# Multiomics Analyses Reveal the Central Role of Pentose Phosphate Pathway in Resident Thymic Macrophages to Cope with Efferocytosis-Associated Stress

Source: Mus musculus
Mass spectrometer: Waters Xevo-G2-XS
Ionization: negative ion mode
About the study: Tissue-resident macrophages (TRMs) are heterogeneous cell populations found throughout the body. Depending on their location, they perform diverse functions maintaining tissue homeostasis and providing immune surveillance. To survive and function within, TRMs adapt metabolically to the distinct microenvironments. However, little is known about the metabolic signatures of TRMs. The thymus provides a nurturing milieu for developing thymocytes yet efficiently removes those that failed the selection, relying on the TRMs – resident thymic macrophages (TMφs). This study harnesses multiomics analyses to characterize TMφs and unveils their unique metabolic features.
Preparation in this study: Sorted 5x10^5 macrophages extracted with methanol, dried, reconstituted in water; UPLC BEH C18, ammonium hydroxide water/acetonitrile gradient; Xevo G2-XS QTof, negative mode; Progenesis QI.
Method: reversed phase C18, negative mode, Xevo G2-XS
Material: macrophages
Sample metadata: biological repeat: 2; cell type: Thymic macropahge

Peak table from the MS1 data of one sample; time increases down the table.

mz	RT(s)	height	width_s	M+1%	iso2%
95.980	12	2.0e3	33	-	-
180.840	20	1.5e3	18	-	-
162.960	20	1.5e3	30	-	-
254.920	32	1.6e3	11	-	-
272.883	38	3.1e3	33	-	-
191.020	40	7.1e4	5	-	-
386.033	44	3.7e4	6	-	-
606.076	44	1.9e4	4	-	-
400.868	53	4.7e5	7	-	-
334.896	53	2.2e5	6	-	-
612.797	53	1.9e5	5	-	-
162.960	53	1.8e5	8	-	-
228.932	53	1.6e5	6	-	-
824.725	53	1.4e5	5	-	-
268.924	53	1.4e5	6	-	-
440.860	53	1.3e5	6	-	-
930.689	53	1.2e5	5	-	-
546.825	53	1.1e5	5	-	-
506.832	53	8.5e4	6	-	-
480.853	53	4.5e4	6	-	-
652.789	53	3.7e4	5	-	-
154.062	57	1.1e4	7	-	-
176.843	62	2.5e3	58	-	-
180.840	62	1.9e3	25	-	-
254.919	73	1.7e3	17	-	-
272.882	77	1.7e3	7	-	-
99.926	77	1.4e3	9	-	-
196.904	80	1.6e3	12	-	-
154.960	84	6.3e3	139	-	-
267.073	86	7.0e4	4	-	-
135.031	86	3.7e4	4	-	-
289.055	86	8.5e3	4	-	-
172.961	93	6.8e3	60	-	-
196.904	93	1.9e3	28	-	-
282.084	94	1.4e4	3	-	-
250.947	94	2.5e3	32	-	-
232.936	95	2.3e3	53	-	-
99.926	96	1.9e3	27	-	-
251.078	97	1.4e4	3	-	-
177.903	97	3.6e3	49	-	-
254.919	97	1.7e3	12	-	-
194.906	98	2.9e4	49	-	-
195.906	98	3.7e3	52	-	-
272.883	98	1.7e3	18	-	-
95.980	102	1.6e3	7	-	-
378.134	106	5.4e3	4	-	-
254.920	107	1.5e3	4	-	-
130.087	113	2.1e4	5	-	-
550.208	127	5.6e4	3	-	-
277.128	128	3.6e3	4	-	-
177.056	145	2.2e4	3	-	-
180.840	157	2.3e3	14	-	-
194.906	162	2.6e4	54	-	-
116.929	162	1.5e4	69	-	-
172.961	162	6.1e3	70	-	-
195.906	163	3.5e3	42	-	-
177.904	163	2.9e3	41	-	-
96.977	171	2.5e3	10	-	-
171.139	172	2.8e3	8	-	-
95.981	172	2.3e3	12	-	-
149.995	173	2.3e3	11	-	-
176.843	181	4.2e3	59	-	-
309.170	185	2.2e4	3	-	-
178.842	191	7.3e3	61	-	-
149.995	192	2.8e3	10	-	-
95.980	192	2.6e3	10	-	-
146.966	196	6.4e3	13	-	-
449.150	198	2.6e6	4	-	-
94.981	199	9.9e4	85	-	-
271.227	202	9.3e3	16	-	-
449.150	204	1.7e6	4	-	-
225.186	211	2.9e4	4	-	-
178.842	211	7.1e3	34	-	-
172.959	211	4.8e3	19	-	-
176.843	211	3.7e3	21	-	-
213.186	212	3.9e4	5	-	-
297.243	213	8.5e3	8	-	-
227.202	223	8.2e5	3	12	-
256.236	226	6.1e3	5	-	-
297.152	229	1.6e5	6	-	-
265.148	231	2.5e6	5	-	-
253.217	233	3.9e5	3	12	-
241.217	234	5.9e5	4	-	-
311.168	238	7.1e5	6	13	3
279.232	238	2.4e5	4	-	-
281.247	238	1.3e4	6	-	-
146.966	241	1.4e4	39	-	-
256.237	245	4.4e6	4	10	-
255.359	245	1.1e6	4	-	-
325.183	248	7.9e5	5	15	-
135.971	248	1.0e4	48	-	-
374.244	253	3.0e6	5	-	-
281.248	253	1.1e6	5	15	-
339.199	258	6.1e5	5	15	-
269.249	259	1.7e6	5	16	-
325.184	267	7.0e3	4	-	-
333.266	268	1.4e4	4	-	-
284.269	272	4.6e6	5	-	-
295.264	279	5.4e4	4	-	-
146.966	281	1.3e4	17	-	-
436.282	283	3.2e5	3	-	-
297.279	291	1.8e5	6	14	-
377.272	291	4.2e4	20	-	-
331.410	297	1.9e4	6	-	-
205.159	297	1.9e4	5	-	-
313.256	297	1.3e4	13	-	-
331.267	302	1.0e6	31	19	6
480.309	304	1.0e6	3	-	-
205.160	307	3.4e6	3	-	-
311.295	307	2.4e5	4	-	-
869.531	312	9.2e5	5	-	-
819.517	314	4.5e6	3	47	-
845.532	314	6.5e5	3	-	-
871.546	314	1.8e5	7	-	-
883.533	316	1.2e6	3	-	-
773.531	321	8.7e5	9	-	-
885.548	322	6.5e6	5	64	14
747.516	324	9.8e5	3	-	-
788.519	324	2.5e5	4	-	-
722.511	328	5.5e4	9	-	-
821.565	336	1.4e4	10	-	-
855.586	336	1.0e4	4	-	-
867.550	337	1.6e4	11	-	-
871.581	337	1.1e4	10	-	-
585.352	341	6.9e4	9	21	-
149.995	348	5.5e4	42	-	-
146.966	350	1.2e4	30	-	-
350.125	350	7.2e3	6	-	-
158.912	350	6.8e3	20	-	-
160.912	350	6.5e3	17	-	-
326.187	352	6.7e3	13	-	-
178.842	355	2.4e4	36	-	-
118.924	355	1.9e4	39	-	-
180.840	355	8.8e3	18	-	-
297.153	355	7.6e3	16	-	-
265.147	357	1.5e5	57	10	-
135.971	357	1.2e5	47	-	-
325.184	357	4.6e4	38	-	-
311.168	357	3.8e4	39	-	-
339.199	357	3.0e4	35	-	-
293.178	357	2.7e4	32	-	-
176.843	357	1.4e4	29	-	-
116.929	357	1.3e4	36	-	-
821.495	368	5.5e4	5	47	-
134.895	370	1.7e4	26	-	-
753.548	374	1.1e5	3	-	-
797.590	374	6.1e4	3	-	-
146.966	381	1.9e4	23	-	-
255.232	382	5.2e3	7	-	-
253.216	384	1.2e4	4	-	-
118.925	388	2.4e3	14	-	-
95.980	390	3.0e3	58	-	-
180.840	395	3.0e3	52	-	-
178.842	398	7.5e3	61	-	-
118.009	398	3.2e3	27	-	-
194.952	411	3.6e3	20	-	-
96.977	412	2.7e3	48	-	-
254.919	417	3.4e3	71	-	-
194.951	423	3.2e3	8	-	-
196.904	430	2.8e3	64	-	-
272.883	432	2.7e3	61	-	-
96.978	441	1.8e3	5	-	-
194.944	444	2.3e3	6	-	-
117.929	448	1.7e3	11	-	-
194.952	451	2.4e3	37	-	-
162.960	463	1.8e3	30	-	-
180.840	465	1.5e3	29	-	-
146.966	470	1.9e3	16	-	-
162.961	487	1.6e3	6	-	-
194.952	493	2.0e3	37	-	-
180.840	507	1.6e3	8	-	-
162.959	515	1.5e3	18	-	-
